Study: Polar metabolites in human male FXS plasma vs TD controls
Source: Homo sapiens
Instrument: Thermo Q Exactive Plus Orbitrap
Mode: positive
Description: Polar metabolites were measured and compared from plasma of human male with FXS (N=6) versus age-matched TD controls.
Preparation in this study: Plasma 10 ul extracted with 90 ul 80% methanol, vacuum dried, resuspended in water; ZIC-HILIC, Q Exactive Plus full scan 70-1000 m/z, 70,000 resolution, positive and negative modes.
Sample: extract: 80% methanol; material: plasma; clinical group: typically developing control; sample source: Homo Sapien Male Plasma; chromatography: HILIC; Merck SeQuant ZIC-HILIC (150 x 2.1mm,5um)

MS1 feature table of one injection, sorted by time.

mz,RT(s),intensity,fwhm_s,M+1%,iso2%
222.116,806,8.7e4,28,-,-
136.087,806,6.2e4,143,-,-
118.091,806,5.7e4,16,-,-
126.103,807,3.0e5,20,-,-
180.044,807,4.4e4,25,-,-
115.050,807,4.1e4,16,-,-
91.095,809,4.4e4,13,-,-
180.087,809,4.1e4,23,-,-
120.066,809,4.1e4,9,-,-
270.109,809,3.9e4,33,-,-
152.057,809,3.8e4,17,-,-
182.081,809,3.4e4,7,-,-
120.081,810,6.1e4,41,-,-
156.102,810,3.8e4,10,-,-
118.091,812,5.1e4,12,-,-
157.028,812,4.0e4,16,-,-
142.050,812,3.3e4,7,-,-
218.984,813,7.2e4,129,-,-
220.133,813,4.7e4,25,-,-
128.082,813,3.9e4,17,-,-
75.056,815,4.6e4,28,-,-
141.121,815,4.5e4,30,-,-
163.086,815,3.5e4,17,-,-
100.051,816,4.3e4,33,-,-
83.086,816,3.9e4,13,-,-
148.108,818,5.1e4,45,-,-
173.092,818,5.0e4,42,-,-
156.138,818,4.2e4,29,-,-
233.967,819,4.8e4,51,-,-
250.093,819,4.8e4,33,-,-
103.123,819,4.3e4,10,-,-
170.081,821,4.9e4,51,-,-
94.065,821,4.9e4,39,-,-
310.114,821,4.7e4,28,-,-
185.128,821,3.6e4,10,-,-
959.547,822,6.5e4,13,-,-
231.181,822,4.7e4,26,-,-
189.160,822,4.4e4,22,-,-
142.134,822,3.8e4,10,-,-
124.044,823,5.7e4,52,-,-
159.076,823,5.1e4,61,-,-
128.090,823,5.0e4,35,-,-
198.123,823,4.4e4,38,-,-
168.065,823,4.4e4,36,-,-
133.101,823,4.1e4,12,-,-
208.144,825,6.0e4,141,-,-
908.834,826,1.2e5,7,-,-
169.133,826,4.0e4,17,-,-
118.090,828,6.1e4,43,-,-
151.061,828,4.6e4,43,-,-
136.097,828,4.4e4,23,-,-
192.138,828,4.1e4,16,-,-
132.089,828,4.0e4,20,-,-
959.436,829,1.4e5,10,-,-
966.607,829,1.1e5,10,-,-
88.074,829,6.5e4,35,-,-
274.994,829,6.0e4,55,-,-
199.107,829,5.4e4,64,-,-
165.113,829,4.9e4,56,-,-
123.060,829,4.4e4,35,-,-
126.066,829,3.9e4,17,-,-
120.091,831,4.5e4,46,-,-
150.112,831,4.1e4,13,-,-
166.064,832,6.6e4,101,-,-
869.895,832,6.6e4,10,-,-
140.082,832,5.0e4,59,-,-
138.091,832,4.7e4,26,-,-
154.097,832,4.2e4,19,-,-
96.064,832,4.2e4,10,-,-
144.102,834,5.2e4,67,-,-
136.076,834,4.6e4,39,-,-
105.045,834,4.1e4,16,-,-
119.086,835,9.2e4,32,-,-
112.112,835,4.5e4,28,-,-
203.006,836,6.4e4,123,-,-
105.106,838,7.9e4,59,-,-
334.960,838,5.0e4,33,-,-
959.490,839,1.2e5,7,-,-
188.092,839,5.3e4,136,-,-
180.087,839,4.9e4,22,-,-
168.138,839,3.9e4,9,-,-
123.051,839,3.7e4,13,-,-
966.551,841,1.1e5,33,-,-
239.149,841,5.9e4,87,-,-
169.133,841,3.5e4,9,-,-
979.718,842,7.0e4,9,-,-
97.040,842,4.4e4,7,-,-
909.097,844,1.0e5,7,-,-
89.073,844,5.4e4,64,-,-
915.733,845,7.0e4,20,-,-
75.056,845,5.1e4,49,-,-
142.134,845,4.0e4,23,-,-
239.160,847,5.2e4,45,-,-
133.101,847,3.6e4,12,-,-
126.103,848,2.9e5,36,-,-
959.436,848,1.2e5,25,-,-
72.045,848,5.4e4,74,-,-
165.113,849,4.4e4,9,-,-
966.775,851,8.4e4,12,-,-
230.140,851,4.8e4,30,-,-
